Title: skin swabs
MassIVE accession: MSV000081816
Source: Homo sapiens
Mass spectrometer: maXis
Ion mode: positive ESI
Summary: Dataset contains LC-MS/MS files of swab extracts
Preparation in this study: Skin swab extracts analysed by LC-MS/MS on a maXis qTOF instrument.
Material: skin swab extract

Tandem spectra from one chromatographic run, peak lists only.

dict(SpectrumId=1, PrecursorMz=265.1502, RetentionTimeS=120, mz_values=[120.081,130.060,173.080,179.098,197.133,197.982,219.136,219.162,225.093,247.237], intensity_values=[100,12,13,15,11,11,12,18,8,14])

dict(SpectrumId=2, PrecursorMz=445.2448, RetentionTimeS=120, mz_values=[141.101,169.060,228.118,229.125,240.122,242.136,257.114,303.156,311.137,369.111,379.947,381.921,413.910,428.145], intensity_values=[9,10,100,21,17,11,11,11,10,11,10,9,9,9])

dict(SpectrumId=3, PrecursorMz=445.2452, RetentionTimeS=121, mz_values=[127.088,129.085,226.082,227.106,228.120,231.119,235.069,240.119,253.089,323.155,327.233,377.097,389.202,433.226], intensity_values=[10,16,10,13,100,11,11,29,11,12,13,11,15,13])

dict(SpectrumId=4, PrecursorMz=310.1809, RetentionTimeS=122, mz_values=[99.040,110.059,115.091,116.070,122.065,143.079,158.996,160.091,204.118,239.091,239.146,283.196,292.177,310.184], intensity_values=[35,45,35,37,35,31,37,57,88,34,31,33,43,100])

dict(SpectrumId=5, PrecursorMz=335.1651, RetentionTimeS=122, mz_values=[76.034,107.071,129.099,169.130,215.140,232.004,243.128,312.839,313.849,314.675,316.124,316.282,319.107,335.169], intensity_values=[11,9,14,9,14,8,8,8,13,12,14,8,10,100])

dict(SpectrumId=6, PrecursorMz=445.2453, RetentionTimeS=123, mz_values=[141.101,212.114,223.077,228.119,229.122,240.121,241.093,266.160,358.218,373.687,374.162,404.206,429.087,440.822], intensity_values=[9,10,10,100,14,33,10,12,9,9,14,13,11,11])

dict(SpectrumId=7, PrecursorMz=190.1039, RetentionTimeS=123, mz_values=[118.082,144.101,145.102,172.098], intensity_values=[10,100,14,22])

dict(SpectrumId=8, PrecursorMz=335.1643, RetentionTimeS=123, mz_values=[122.067,188.135,230.103,241.176,265.075,279.695,283.872,290.878,315.154,316.154,328.160,328.803,333.204,335.164], intensity_values=[12,11,11,10,9,13,10,8,9,12,11,11,9,100])

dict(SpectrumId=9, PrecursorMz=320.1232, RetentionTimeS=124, mz_values=[85.075,86.100,116.059,132.080,136.059,143.046,188.070,256.089,276.941,291.080,302.105,303.146,309.194,320.127], intensity_values=[44,41,34,52,42,62,100,34,53,52,57,47,70,93])

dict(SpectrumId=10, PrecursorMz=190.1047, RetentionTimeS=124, mz_values=[84.933,118.088,119.985,144.102,149.954,172.099,173.100,190.104], intensity_values=[14,15,8,100,21,38,17,64])

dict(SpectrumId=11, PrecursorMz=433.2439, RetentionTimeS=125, mz_values=[84.079,169.139,226.111,228.119,229.123,246.131,261.130,289.141,307.106,326.191,360.190,386.167,395.456,425.199], intensity_values=[11,17,13,100,20,10,13,13,11,13,11,11,13,17])

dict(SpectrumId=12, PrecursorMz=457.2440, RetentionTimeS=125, mz_values=[112.039,156.051,175.128,186.097,240.118,241.119,248.108,279.152,344.066,382.708,400.185,433.207,447.257,455.206], intensity_values=[4,5,4,5,100,12,5,5,5,7,5,5,5,7])

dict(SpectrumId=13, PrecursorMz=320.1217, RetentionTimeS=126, mz_values=[130.066,130.156,188.072,198.024,198.112,215.041,240.115,257.083,261.128,274.122,275.115,279.996,303.094,303.142], intensity_values=[68,44,100,42,48,33,31,32,33,33,32,50,32,69])

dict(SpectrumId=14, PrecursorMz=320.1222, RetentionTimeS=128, mz_values=[111.056,116.068,130.061,146.058,171.083,171.102,172.099,173.128,188.066,261.131,274.122,285.098,320.125], intensity_values=[31,25,26,29,30,38,24,16,14,46,30,21,100])

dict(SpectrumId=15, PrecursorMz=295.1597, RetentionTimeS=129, mz_values=[91.052,103.039,119.047,136.076,137.076,143.114,147.062,187.073,222.009,223.126,248.093,249.127,269.154,295.162], intensity_values=[10,12,22,45,8,11,8,13,11,9,11,13,8,100])

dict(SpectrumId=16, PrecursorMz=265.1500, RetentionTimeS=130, mz_values=[116.072,120.081,121.080,155.117,166.085,204.973,247.137,265.151], intensity_values=[11,9,9,12,43,17,10,100])

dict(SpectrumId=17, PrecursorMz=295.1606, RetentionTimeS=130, mz_values=[130.084,136.074,137.080,163.097,163.128,175.100,183.109,184.115,197.126,204.026,216.018,247.063,280.121,295.160], intensity_values=[8,100,25,9,11,10,10,9,12,13,12,13,13,82])

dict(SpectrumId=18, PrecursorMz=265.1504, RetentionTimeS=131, mz_values=[116.073,120.080,127.037,130.048,166.084,207.113,219.051,219.146,229.107,238.109,238.161,246.135,247.115,263.138], intensity_values=[12,25,11,22,100,9,14,13,11,12,7,8,12,11])

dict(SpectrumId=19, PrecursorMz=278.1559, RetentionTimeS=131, mz_values=[120.076,143.114,149.019,171.127,188.126,189.128,195.081,213.951,278.159], intensity_values=[5,5,5,7,100,12,5,5,22])

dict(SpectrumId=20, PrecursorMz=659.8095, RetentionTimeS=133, mz_values=[195.066,239.130,268.130,313.202,330.123,333.150,355.152,362.142,382.116,410.147,420.087,476.727,654.920,657.282], intensity_values=[48,49,51,59,53,64,59,47,48,52,53,48,55,100])

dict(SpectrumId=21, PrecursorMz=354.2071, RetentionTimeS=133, mz_values=[86.099,110.069,133.082,160.103,204.121,246.125,248.149,260.180,292.179,322.193,322.979,326.223,329.163,354.212], intensity_values=[28,20,19,19,100,19,26,19,35,27,30,19,23,51])

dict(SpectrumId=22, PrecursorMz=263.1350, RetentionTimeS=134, mz_values=[103.074,116.068,116.089,116.108,120.080,121.084,132.098,170.107,180.906,201.063,263.137], intensity_values=[17,80,23,27,48,24,26,28,23,26,100])

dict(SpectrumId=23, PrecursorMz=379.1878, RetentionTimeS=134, mz_values=[112.078,116.087,129.054,132.097,143.117,251.129,253.256,271.017,335.226,341.161,376.715,377.197,377.241,379.190], intensity_values=[8,6,7,7,7,5,8,4,5,6,8,24,6,100])

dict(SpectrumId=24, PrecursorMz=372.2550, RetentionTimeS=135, mz_values=[118.083,120.078,133.083,199.145,248.156,272.131,288.799,312.193,327.203,328.209,354.209,355.216,357.220,372.258], intensity_values=[5,5,23,5,6,8,5,6,70,25,24,8,6,100])

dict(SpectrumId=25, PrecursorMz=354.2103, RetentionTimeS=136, mz_values=[100.025,160.105,203.122,204.120,204.158,231.120,239.102,241.155,248.147,265.113,299.680,306.127,317.814,352.130], intensity_values=[34,54,59,100,40,72,35,33,63,50,45,34,51,34])

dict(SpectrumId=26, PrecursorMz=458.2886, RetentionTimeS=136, mz_values=[120.078,129.103,133.091,145.060,183.149,205.118,240.075,274.101,291.133,308.202,345.183,407.442,436.153,458.291], intensity_values=[9,14,12,10,9,12,11,11,13,8,8,11,12,100])

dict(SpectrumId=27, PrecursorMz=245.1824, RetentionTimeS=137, mz_values=[86.096,87.099,114.089,132.108,158.042,170.133,198.140,199.099,199.164,227.175,245.185], intensity_values=[40,4,3,3,3,4,4,6,4,5,100])

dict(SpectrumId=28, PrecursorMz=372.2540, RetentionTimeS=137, mz_values=[89.059,127.111,177.112,188.116,220.142,270.184,302.155,327.200,328.229,348.951,354.206,355.166,357.159,372.257], intensity_values=[11,6,8,7,7,10,6,94,8,10,9,5,6,100])

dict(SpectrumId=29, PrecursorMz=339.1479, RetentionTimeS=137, mz_values=[95.055,103.039,188.130,209.097,232.987,252.173,275.180,290.151,298.273,324.208,337.095,337.131,337.405,339.150], intensity_values=[6,9,7,8,6,6,7,7,10,2,9,10,6,100])

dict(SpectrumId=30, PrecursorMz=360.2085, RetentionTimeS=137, mz_values=[89.065,105.034,183.109,210.054,211.112,229.121,244.142,247.151,260.154,317.162,341.178,343.200,350.702,358.212], intensity_values=[21,24,24,22,41,31,28,21,35,25,100,26,20,20])
